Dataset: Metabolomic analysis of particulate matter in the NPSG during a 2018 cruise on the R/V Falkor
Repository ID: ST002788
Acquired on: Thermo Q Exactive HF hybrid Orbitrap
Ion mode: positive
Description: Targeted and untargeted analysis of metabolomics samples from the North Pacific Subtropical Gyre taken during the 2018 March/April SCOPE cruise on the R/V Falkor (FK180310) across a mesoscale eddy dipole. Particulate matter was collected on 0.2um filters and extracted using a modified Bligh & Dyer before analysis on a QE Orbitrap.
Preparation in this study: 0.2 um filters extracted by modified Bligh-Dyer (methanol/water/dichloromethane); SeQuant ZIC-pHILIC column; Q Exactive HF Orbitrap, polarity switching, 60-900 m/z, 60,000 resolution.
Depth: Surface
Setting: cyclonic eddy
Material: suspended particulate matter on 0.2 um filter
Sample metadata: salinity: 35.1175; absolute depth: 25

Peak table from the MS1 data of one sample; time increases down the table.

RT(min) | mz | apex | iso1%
8.40 | 161.096 | 4.8e4 | -
8.40 | 167.143 | 4.4e4 | -
8.44 | 759.014 | 2.3e5 | -
8.44 | 138.055 | 1.9e5 | -
8.44 | 101.071 | 6.1e4 | -
8.44 | 127.050 | 5.6e4 | -
8.44 | 724.014 | 4.3e4 | -
8.44 | 140.082 | 4.3e4 | -
8.46 | 94.546 | 3.8e5 | -
8.46 | 757.017 | 2.7e5 | -
8.46 | 755.020 | 1.8e5 | -
8.46 | 95.050 | 7.5e4 | -
8.47 | 88.113 | 2.2e5 | -
8.47 | 198.040 | 5.5e4 | -
8.47 | 325.201 | 4.5e4 | -
8.49 | 242.139 | 4.7e4 | -
8.54 | 151.148 | 4.3e4 | -
8.55 | 154.123 | 4.4e4 | -
8.57 | 272.134 | 1.1e5 | -
8.57 | 383.997 | 7.8e4 | -
8.57 | 382.000 | 6.7e4 | -
8.58 | 151.042 | 1.9e5 | -
8.58 | 763.009 | 6.9e4 | -
8.58 | 255.108 | 5.1e4 | -
8.58 | 167.047 | 4.7e4 | -
8.61 | 224.128 | 4.9e4 | -
8.64 | 187.108 | 8.9e4 | -
8.66 | 315.180 | 4.5e4 | -
8.69 | 135.117 | 5.0e4 | -
8.73 | 72.081 | 1.6e5 | -
8.73 | 195.077 | 9.8e4 | -
8.76 | 83.536 | 4.7e4 | -
8.78 | 108.081 | 5.4e4 | -
8.80 | 301.906 | 5.4e4 | -
8.81 | 118.123 | 5.6e4 | -
8.81 | 192.102 | 4.3e4 | -
8.83 | 134.081 | 3.5e5 | -
8.83 | 159.077 | 2.8e5 | -
8.83 | 147.100 | 2.7e5 | -
8.83 | 165.058 | 1.3e5 | -
8.83 | 145.061 | 5.6e4 | -
8.83 | 164.126 | 5.1e4 | -
8.83 | 133.101 | 4.8e4 | -
8.84 | 877.069 | 4.7e4 | -
8.86 | 87.045 | 2.0e5 | -
8.86 | 600.020 | 5.2e4 | -
8.87 | 266.160 | 8.1e4 | -
8.87 | 189.076 | 5.6e4 | -
8.87 | 223.133 | 4.6e4 | -
8.89 | 165.114 | 4.8e4 | -
8.89 | 216.086 | 4.4e4 | -
8.90 | 716.025 | 4.0e5 | -
8.90 | 720.019 | 3.7e5 | -
8.90 | 103.087 | 3.3e5 | -
8.90 | 111.092 | 3.2e5 | -
8.90 | 157.939 | 3.2e5 | -
8.90 | 85.077 | 2.8e5 | -
8.90 | 113.108 | 2.7e5 | -
8.90 | 160.097 | 2.6e5 | -
8.90 | 343.006 | 2.5e5 | -
8.90 | 159.936 | 2.3e5 | -
8.90 | 722.017 | 2.3e5 | -
8.90 | 345.003 | 2.3e5 | -
8.90 | 714.029 | 1.8e5 | -
8.90 | 148.097 | 1.5e5 | -
8.90 | 88.064 | 1.5e5 | -
8.90 | 341.009 | 1.4e5 | -
8.90 | 202.960 | 1.2e5 | -
8.90 | 144.113 | 1.2e5 | -
8.90 | 181.999 | 1.1e5 | -
8.90 | 347.000 | 1.1e5 | -
8.90 | 724.013 | 9.0e4 | -
8.90 | 183.996 | 8.7e4 | -
8.90 | 290.003 | 7.6e4 | -
8.90 | 105.091 | 6.9e4 | -
8.90 | 141.067 | 6.2e4 | -
8.90 | 234.041 | 6.1e4 | -
8.90 | 267.159 | 5.2e4 | -
8.93 | 289.139 | 2.8e5 | -
8.93 | 154.123 | 4.7e4 | -
8.98 | 174.087 | 6.4e4 | -
8.99 | 654.072 | 5.4e4 | -
9.01 | 358.510 | 4.6e4 | -
9.01 | 182.067 | 4.6e4 | -
9.01 | 274.274 | 4.5e4 | -
9.02 | 223.064 | 7.2e4 | -
9.02 | 160.108 | 6.2e4 | -
9.02 | 166.053 | 5.8e4 | -
9.02 | 95.050 | 4.8e4 | -
9.04 | 189.123 | 6.9e4 | -
9.07 | 115.123 | 1.2e5 | -
9.08 | 329.134 | 2.2e5 | 16
9.08 | 452.045 | 1.2e5 | -
9.08 | 167.074 | 6.1e4 | -
9.08 | 666.055 | 5.9e4 | -
9.08 | 710.571 | 4.6e4 | -
9.10 | 192.123 | 3.2e5 | -
9.10 | 135.048 | 3.1e5 | -
9.10 | 116.119 | 3.1e5 | -
9.10 | 175.949 | 5.3e4 | -
9.10 | 166.098 | 4.4e4 | -
9.13 | 344.042 | 2.4e5 | -
9.13 | 394.048 | 8.7e4 | -
9.13 | 360.507 | 6.3e4 | -
9.13 | 151.035 | 5.2e4 | -
9.15 | 610.056 | 6.6e4 | -
9.16 | 191.074 | 2.8e5 | -
9.16 | 289.041 | 1.7e5 | -
9.16 | 720.056 | 1.2e5 | -
9.18 | 503.051 | 3.8e5 | -
9.18 | 877.070 | 1.2e5 | -
9.18 | 175.108 | 1.2e5 | -
9.18 | 873.573 | 5.0e4 | -
9.18 | 227.322 | 4.7e4 | -
9.19 | 389.056 | 3.3e5 | -
9.19 | 183.161 | 6.5e4 | -
9.21 | 269.125 | 3.7e5 | -
9.21 | 186.160 | 3.1e5 | -
9.21 | 122.072 | 1.6e5 | -
9.21 | 90.092 | 1.2e5 | -
9.21 | 762.026 | 7.7e4 | -
9.22 | 116.107 | 3.4e5 | -
9.22 | 60.082 | 2.0e5 | -
9.22 | 105.104 | 1.9e5 | -
9.22 | 341.045 | 1.7e5 | -
9.22 | 500.055 | 8.1e4 | -
9.22 | 148.061 | 6.5e4 | -
9.22 | 156.033 | 5.6e4 | -
9.22 | 73.035 | 5.6e4 | -
9.22 | 194.070 | 4.7e4 | -
9.22 | 196.067 | 4.6e4 | -
9.24 | 101.108 | 2.5e5 | -
9.24 | 204.123 | 9.8e4 | -
9.24 | 449.049 | 9.7e4 | -
9.24 | 236.987 | 8.1e4 | -
9.25 | 82.538 | 3.2e5 | -
9.25 | 161.063 | 8.9e4 | -
9.25 | 390.055 | 7.2e4 | -
9.25 | 710.571 | 6.3e4 | -
9.25 | 759.029 | 6.3e4 | -
9.25 | 201.112 | 4.2e4 | -
9.27 | 662.061 | 2.9e5 | -
9.27 | 871.079 | 1.8e5 | -
9.27 | 312.547 | 1.6e5 | -
9.27 | 713.568 | 1.4e5 | -
9.27 | 711.570 | 1.0e5 | -
9.27 | 421.549 | 9.7e4 | -
9.27 | 162.076 | 9.6e4 | -
9.27 | 611.055 | 9.1e4 | -
9.27 | 473.554 | 7.8e4 | -
9.27 | 819.072 | 7.0e4 | -
9.27 | 555.556 | 6.6e4 | 56
9.27 | 869.081 | 5.7e4 | -
9.27 | 764.022 | 5.3e4 | -
9.27 | 526.556 | 4.7e4 | -
9.28 | 495.063 | 3.1e5 | -
9.28 | 874.074 | 3.0e5 | -
9.28 | 872.077 | 3.0e5 | -
9.28 | 603.066 | 2.2e5 | -
9.28 | 656.070 | 2.0e5 | -
9.28 | 184.145 | 1.5e5 | -
9.28 | 366.549 | 1.4e5 | -
9.28 | 397.045 | 1.3e5 | -
9.28 | 71.038 | 1.3e5 | -
9.28 | 712.569 | 1.3e5 | -
9.28 | 870.080 | 1.1e5 | -
9.28 | 472.555 | 1.1e5 | -
9.28 | 140.107 | 9.7e4 | -
9.28 | 760.028 | 8.5e4 | -
9.28 | 602.017 | 7.8e4 | 49
9.28 | 130.980 | 6.9e4 | -
9.28 | 821.070 | 6.1e4 | -
9.28 | 83.038 | 5.7e4 | -
9.28 | 525.559 | 4.6e4 | -
9.28 | 598.023 | 4.3e4 | -
9.28 | 216.086 | 4.2e4 | -
9.30 | 181.038 | 4.0e5 | -
9.30 | 395.048 | 3.8e5 | -
9.30 | 114.559 | 3.7e5 | -
9.30 | 658.067 | 3.5e5 | 11
9.30 | 339.048 | 3.4e5 | -
9.30 | 873.075 | 3.1e5 | -
9.30 | 419.552 | 3.0e5 | -
9.30 | 606.062 | 2.9e5 | -
9.30 | 447.052 | 2.8e5 | -
9.30 | 86.097 | 2.5e5 | -
9.30 | 364.552 | 1.9e5 | -
9.30 | 604.065 | 1.7e5 | -
9.30 | 664.058 | 1.5e5 | -
9.30 | 155.029 | 1.4e5 | -
9.30 | 553.559 | 1.2e5 | -
9.30 | 443.058 | 1.2e5 | -
9.30 | 416.557 | 1.1e5 | -
9.30 | 310.550 | 1.0e5 | -
9.30 | 313.546 | 1.0e5 | -
9.30 | 600.020 | 1.0e5 | -
9.30 | 172.145 | 8.8e4 | -
9.30 | 471.557 | 8.3e4 | -
9.30 | 599.022 | 7.7e4 | -
9.30 | 878.068 | 7.4e4 | -
